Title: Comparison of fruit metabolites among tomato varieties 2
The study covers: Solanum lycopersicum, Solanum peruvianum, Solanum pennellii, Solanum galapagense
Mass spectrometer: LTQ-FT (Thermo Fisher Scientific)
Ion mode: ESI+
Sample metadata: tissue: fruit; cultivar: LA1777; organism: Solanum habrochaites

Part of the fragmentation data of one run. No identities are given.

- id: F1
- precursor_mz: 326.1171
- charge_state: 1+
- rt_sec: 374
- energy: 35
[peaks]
[127.091 5]
[128.120 4]
[145.013 4]
[163.000 9]
[164.068 8]
[248.186 7]
[254.033 11]
[259.136 6]
[259.965 17]
[269.194 4]
[272.143 31]
[281.999 6]
[290.053 100]
[307.958 9]

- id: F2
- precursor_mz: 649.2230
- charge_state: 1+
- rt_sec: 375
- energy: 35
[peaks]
[223.229 16]
[243.075 4]
[288.266 10]
[288.980 33]
[324.868 100]
[486.129 9]
[486.854 8]

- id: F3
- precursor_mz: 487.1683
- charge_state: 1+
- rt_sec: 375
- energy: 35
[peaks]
[162.899 6]
[271.025 7]
[289.080 20]
[324.938 100]
[409.154 3]

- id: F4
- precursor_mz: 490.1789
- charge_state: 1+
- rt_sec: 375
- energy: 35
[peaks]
[148.152 100]
[471.975 3]

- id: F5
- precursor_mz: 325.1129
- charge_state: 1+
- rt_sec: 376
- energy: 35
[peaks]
[127.127 6]
[145.049 10]
[162.957 14]
[216.903 3]
[223.069 4]
[247.047 3]
[253.116 10]
[259.126 8]
[270.996 29]
[288.206 14]
[288.909 100]
[306.939 7]

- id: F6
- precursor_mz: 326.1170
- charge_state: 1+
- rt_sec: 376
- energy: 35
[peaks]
[127.037 5]
[144.969 6]
[162.943 7]
[164.043 7]
[254.121 7]
[258.932 3]
[260.014 12]
[272.036 29]
[282.124 3]
[288.756 6]
[289.902 100]
[308.079 5]

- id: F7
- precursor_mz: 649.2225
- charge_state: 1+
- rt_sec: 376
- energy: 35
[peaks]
[211.223 7]
[224.924 5]
[252.794 6]
[271.101 4]
[288.798 16]
[307.086 3]
[324.950 100]
[436.430 7]
[486.440 14]
[487.055 4]
[575.862 3]
[631.327 5]

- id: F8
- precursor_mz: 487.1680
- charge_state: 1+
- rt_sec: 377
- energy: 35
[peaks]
[145.024 5]
[169.163 4]
[199.076 6]
[241.154 5]
[253.220 12]
[259.049 9]
[271.260 8]
[288.827 16]
[307.018 8]
[325.020 100]
[375.032 4]
[421.146 6]
[431.123 4]
[468.923 5]

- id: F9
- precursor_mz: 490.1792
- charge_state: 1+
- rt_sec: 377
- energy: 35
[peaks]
[148.041 100]

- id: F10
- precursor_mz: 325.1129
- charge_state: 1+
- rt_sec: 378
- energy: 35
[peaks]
[127.108 8]
[145.052 9]
[163.031 15]
[223.105 3]
[247.081 3]
[253.030 9]
[258.905 14]
[270.978 28]
[288.204 16]
[288.922 100]
[307.002 7]

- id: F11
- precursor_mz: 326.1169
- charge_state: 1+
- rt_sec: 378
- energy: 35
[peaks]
[128.086 5]
[145.046 8]
[146.057 5]
[162.908 8]
[164.063 3]
[230.156 3]
[247.968 6]
[253.986 15]
[258.956 6]
[259.851 12]
[272.049 27]
[282.190 11]
[289.763 100]
[308.059 6]

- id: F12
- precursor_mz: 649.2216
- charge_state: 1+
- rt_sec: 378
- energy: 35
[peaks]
[241.047 10]
[271.045 4]
[279.351 4]
[307.096 3]
[325.045 100]
[450.840 4]
[486.919 13]

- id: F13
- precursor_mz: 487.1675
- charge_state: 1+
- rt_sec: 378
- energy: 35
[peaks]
[145.085 4]
[162.972 4]
[253.155 7]
[258.776 5]
[270.817 22]
[288.966 18]
[325.054 100]
[415.263 5]
[433.029 7]
[450.921 10]
[468.987 7]

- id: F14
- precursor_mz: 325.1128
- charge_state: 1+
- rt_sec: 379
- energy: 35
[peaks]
[127.030 8]
[145.049 10]
[163.007 14]
[216.929 3]
[223.015 3]
[247.089 4]
[253.019 12]
[258.937 16]
[271.089 27]
[288.234 16]
[288.919 100]
[307.044 8]

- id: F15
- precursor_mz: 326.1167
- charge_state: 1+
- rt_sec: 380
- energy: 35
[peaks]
[127.050 7]
[163.137 7]
[164.014 8]
[223.259 4]
[254.159 3]
[259.089 4]
[259.924 12]
[270.184 6]
[272.012 24]
[282.172 9]
[289.086 10]
[289.970 100]

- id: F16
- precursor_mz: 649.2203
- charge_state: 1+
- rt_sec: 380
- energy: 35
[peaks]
[261.248 19]
[271.335 13]
[306.906 15]
[325.031 100]
[411.031 26]
[487.291 50]

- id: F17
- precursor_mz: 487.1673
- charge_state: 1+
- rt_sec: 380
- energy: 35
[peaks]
[257.954 8]
[258.832 3]
[289.014 19]
[325.090 100]
[341.138 6]
[357.277 5]
[469.230 4]

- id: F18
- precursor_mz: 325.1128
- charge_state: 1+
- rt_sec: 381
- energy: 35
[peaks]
[127.112 7]
[145.049 10]
[163.060 15]
[216.950 3]
[223.162 3]
[247.094 4]
[253.221 8]
[258.300 6]
[259.007 13]
[270.986 29]
[288.269 16]
[288.936 100]
[307.121 7]

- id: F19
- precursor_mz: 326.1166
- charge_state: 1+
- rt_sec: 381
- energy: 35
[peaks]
[145.084 5]
[146.036 4]
[162.955 4]
[164.027 5]
[218.021 3]
[223.816 4]
[254.148 7]
[259.768 18]
[269.154 6]
[270.232 5]
[272.089 28]
[282.042 6]
[289.873 100]
[308.003 6]

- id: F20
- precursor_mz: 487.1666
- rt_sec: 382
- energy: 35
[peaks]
[163.201 7]
[214.927 5]
[229.105 6]
[252.926 10]
[270.846 9]
[288.972 30]
[324.980 100]
[358.150 3]
[375.266 10]
[396.944 4]
[469.131 17]

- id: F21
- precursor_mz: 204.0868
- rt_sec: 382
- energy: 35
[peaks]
[96.111 21]
[114.021 74]
[126.043 35]
[138.040 27]
[144.058 8]
[150.057 9]
[156.099 22]
[158.170 16]
[168.008 100]
[186.063 51]

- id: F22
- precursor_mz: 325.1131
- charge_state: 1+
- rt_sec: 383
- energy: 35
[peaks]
[127.122 7]
[144.960 10]
[162.983 15]
[216.805 3]
[247.036 3]
[253.074 9]
[258.298 4]
[258.933 11]
[268.256 5]
[270.961 27]
[288.190 13]
[288.929 100]
[307.089 7]

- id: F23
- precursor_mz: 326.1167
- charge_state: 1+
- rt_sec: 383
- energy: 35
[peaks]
[127.052 8]
[128.143 5]
[146.094 7]
[162.994 11]
[164.007 10]
[253.991 12]
[259.175 8]
[259.885 19]
[269.147 10]
[270.281 18]
[272.068 41]
[282.024 18]
[290.034 100]
[308.081 14]

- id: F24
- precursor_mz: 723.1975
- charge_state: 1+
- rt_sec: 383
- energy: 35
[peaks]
[236.171 68]
[543.374 49]
[561.020 65]
[576.338 100]
[680.521 49]

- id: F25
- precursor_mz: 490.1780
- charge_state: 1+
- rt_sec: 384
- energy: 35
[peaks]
[148.138 100]

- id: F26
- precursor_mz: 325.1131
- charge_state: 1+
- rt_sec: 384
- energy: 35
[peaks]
[127.080 11]
[144.959 12]
[162.924 20]
[222.981 4]
[247.001 5]
[252.981 10]
[258.152 4]
[258.968 15]
[268.178 9]
[271.044 30]
[288.313 21]
[288.996 100]
[307.036 7]

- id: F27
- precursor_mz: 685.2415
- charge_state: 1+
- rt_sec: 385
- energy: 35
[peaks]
[429.057 93]
[667.325 100]

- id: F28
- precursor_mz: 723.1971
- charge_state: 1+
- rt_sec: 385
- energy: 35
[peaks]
[366.119 96]
[526.779 100]
[573.916 34]

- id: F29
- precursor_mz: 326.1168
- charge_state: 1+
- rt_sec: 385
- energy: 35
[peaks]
[128.037 6]
[145.146 6]
[146.006 4]
[163.135 10]
[164.051 6]
[254.105 10]
[260.016 11]
[269.300 7]
[270.209 11]
[272.037 26]
[282.014 100]
[289.948 77]
[308.050 9]

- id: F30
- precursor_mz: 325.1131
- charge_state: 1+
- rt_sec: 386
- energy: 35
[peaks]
[127.086 10]
[145.046 13]
[162.947 19]
[222.952 3]
[247.054 4]
[252.969 7]
[258.211 4]
[258.908 11]
[268.192 7]
[271.010 26]
[288.760 100]
[307.145 6]

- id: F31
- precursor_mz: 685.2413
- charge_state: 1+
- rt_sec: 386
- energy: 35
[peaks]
[308.110 44]
[325.088 43]
[360.731 100]
[487.795 40]

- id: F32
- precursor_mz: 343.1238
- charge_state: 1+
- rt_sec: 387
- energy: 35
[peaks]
[212.100 10]
[275.044 21]
[280.079 22]
[306.689 3]
[314.664 9]
[324.903 100]
[326.894 26]
[334.390 20]

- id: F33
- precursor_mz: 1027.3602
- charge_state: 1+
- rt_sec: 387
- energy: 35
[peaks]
[393.191 100]
[507.793 66]
[647.505 85]

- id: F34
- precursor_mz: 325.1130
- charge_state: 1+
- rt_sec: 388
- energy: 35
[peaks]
[127.021 10]
[144.990 16]
[162.954 25]
[247.145 4]
[252.982 9]
[258.949 14]
[268.179 7]
[271.130 28]
[288.779 100]
[307.074 6]

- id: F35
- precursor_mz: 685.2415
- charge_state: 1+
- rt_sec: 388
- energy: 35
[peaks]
[342.734 56]
[360.673 13]
[459.394 20]
[473.243 43]
[667.129 100]

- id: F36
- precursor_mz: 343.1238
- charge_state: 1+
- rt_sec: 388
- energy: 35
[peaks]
[127.067 9]
[275.204 11]
[289.172 35]
[324.817 100]
[325.808 52]

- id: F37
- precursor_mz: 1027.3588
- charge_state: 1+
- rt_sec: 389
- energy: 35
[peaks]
[485.497 13]
[688.425 100]
[742.439 43]
[783.292 18]
[796.010 8]
[895.831 17]
[896.502 50]

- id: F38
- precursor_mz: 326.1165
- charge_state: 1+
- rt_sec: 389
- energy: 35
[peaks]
[272.002 5]
[282.145 100]
[289.328 4]
[290.048 16]

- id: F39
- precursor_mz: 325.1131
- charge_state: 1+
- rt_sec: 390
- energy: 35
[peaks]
[127.116 12]
[145.038 15]
[162.959 24]
[247.096 4]
[253.071 9]
[259.010 12]
[268.204 8]
[271.027 25]
[288.786 100]
[307.086 7]

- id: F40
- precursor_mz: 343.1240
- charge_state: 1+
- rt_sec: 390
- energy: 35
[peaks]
[302.161 4]
[315.068 6]
[324.993 100]
[325.947 6]

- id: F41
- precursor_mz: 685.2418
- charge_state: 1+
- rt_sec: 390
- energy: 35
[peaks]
[342.389 20]
[343.382 29]
[586.510 12]
[626.722 100]

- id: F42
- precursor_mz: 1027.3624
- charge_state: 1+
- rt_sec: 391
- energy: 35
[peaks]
[473.299 18]
[656.541 100]
[969.415 43]

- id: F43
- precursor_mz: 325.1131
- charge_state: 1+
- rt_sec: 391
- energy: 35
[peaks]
[127.113 13]
[145.017 17]
[162.912 28]
[223.132 3]
[247.054 5]
[252.937 10]
[258.281 5]
[259.025 13]
[268.169 8]
[271.092 34]
[288.242 19]
[288.892 100]
[307.178 7]

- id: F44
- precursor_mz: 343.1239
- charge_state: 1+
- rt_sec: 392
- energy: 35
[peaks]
[289.369 29]
[324.754 100]
[325.445 56]
[326.741 6]

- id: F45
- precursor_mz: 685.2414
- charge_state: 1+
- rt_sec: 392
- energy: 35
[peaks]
[341.103 45]
[343.126 83]
[354.504 100]
[373.334 36]

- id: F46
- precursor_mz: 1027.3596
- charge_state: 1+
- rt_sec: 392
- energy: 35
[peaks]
[557.242 30]
[587.536 20]
[593.450 22]
[632.424 56]
[671.410 34]
[782.520 17]
[999.404 100]
[1007.277 20]
[1009.626 72]

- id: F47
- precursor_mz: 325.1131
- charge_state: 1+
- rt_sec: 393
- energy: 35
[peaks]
[127.117 13]
[144.963 18]
[162.975 25]
[216.923 3]
[247.108 5]
[253.012 11]
[258.184 6]
[258.922 13]
[268.167 10]
[270.976 32]
[288.349 24]
[289.029 100]
[306.933 9]

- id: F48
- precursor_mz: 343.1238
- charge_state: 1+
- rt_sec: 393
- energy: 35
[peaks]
[238.118 13]
[243.165 6]
[269.250 12]
[275.081 7]
[289.052 11]
[315.954 5]
[325.049 100]
[326.007 11]
[327.254 4]

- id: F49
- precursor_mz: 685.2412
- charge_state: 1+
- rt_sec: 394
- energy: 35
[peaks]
[324.938 70]
[340.379 37]
[342.775 100]
[390.468 85]
[429.179 19]
[501.498 77]
[571.391 40]
[648.957 41]

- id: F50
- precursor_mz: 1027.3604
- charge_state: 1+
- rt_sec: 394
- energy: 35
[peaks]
[372.389 55]
[511.325 49]
[521.322 100]
[558.604 97]
[895.437 70]
[983.570 49]
[993.963 78]
[1009.696 58]

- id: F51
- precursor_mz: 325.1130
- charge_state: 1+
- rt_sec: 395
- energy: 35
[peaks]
[127.003 13]
[144.996 19]
[163.048 28]
[216.862 4]
[223.015 4]
[247.111 6]
[253.045 12]
[258.201 3]
[258.888 17]
[268.217 11]
[269.218 4]
[271.001 40]
[289.004 100]
[307.095 11]

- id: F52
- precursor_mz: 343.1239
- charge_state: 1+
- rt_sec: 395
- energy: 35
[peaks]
[163.065 6]
[267.993 4]
[289.172 10]
[311.132 3]
[315.194 28]
[325.120 100]
[326.175 4]

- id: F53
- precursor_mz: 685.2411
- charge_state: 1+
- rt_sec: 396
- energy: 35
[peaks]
[317.228 25]
[324.704 7]
[342.799 100]
[359.328 36]
[486.345 39]
[504.233 26]
[522.419 26]
[523.483 29]
[597.136 38]
[666.484 41]

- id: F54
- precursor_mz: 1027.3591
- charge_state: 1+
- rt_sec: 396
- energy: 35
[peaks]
[591.362 100]

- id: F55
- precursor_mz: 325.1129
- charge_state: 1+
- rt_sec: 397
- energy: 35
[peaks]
[127.094 10]
[144.997 12]
[162.953 21]
[247.075 4]
[252.885 7]
[258.931 14]
[268.229 8]
[271.026 28]
[288.806 100]
[307.029 7]

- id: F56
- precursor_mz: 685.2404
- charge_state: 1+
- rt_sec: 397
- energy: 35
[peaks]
[289.299 78]
[325.176 65]
[420.986 32]
[486.965 74]
[517.220 76]
[522.201 42]
[609.577 100]

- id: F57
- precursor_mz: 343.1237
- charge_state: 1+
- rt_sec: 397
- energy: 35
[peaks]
[163.029 10]
[244.199 12]
[258.791 4]
[280.199 6]
[288.978 34]
[290.151 10]
[315.162 11]
[324.274 12]
[325.076 100]
[326.149 6]
[326.960 20]

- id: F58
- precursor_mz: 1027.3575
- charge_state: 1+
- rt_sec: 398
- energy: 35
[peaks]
[818.489 100]
[1009.400 64]

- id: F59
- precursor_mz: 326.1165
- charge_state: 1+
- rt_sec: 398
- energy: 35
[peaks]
[127.016 7]
[145.118 5]
[146.128 5]
[162.982 10]
[164.056 10]
[254.042 6]
[259.191 5]
[259.968 12]
[269.241 14]
[270.240 9]
[272.086 28]
[282.073 100]
[289.801 68]
[308.009 7]

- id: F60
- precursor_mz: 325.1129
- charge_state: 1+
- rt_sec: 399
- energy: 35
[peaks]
[127.081 11]
[144.998 14]
[163.028 22]
[223.069 3]
[247.140 4]
[253.087 9]
[258.954 13]
[268.188 12]
[269.285 4]
[271.076 30]
[288.802 100]
[307.081 6]
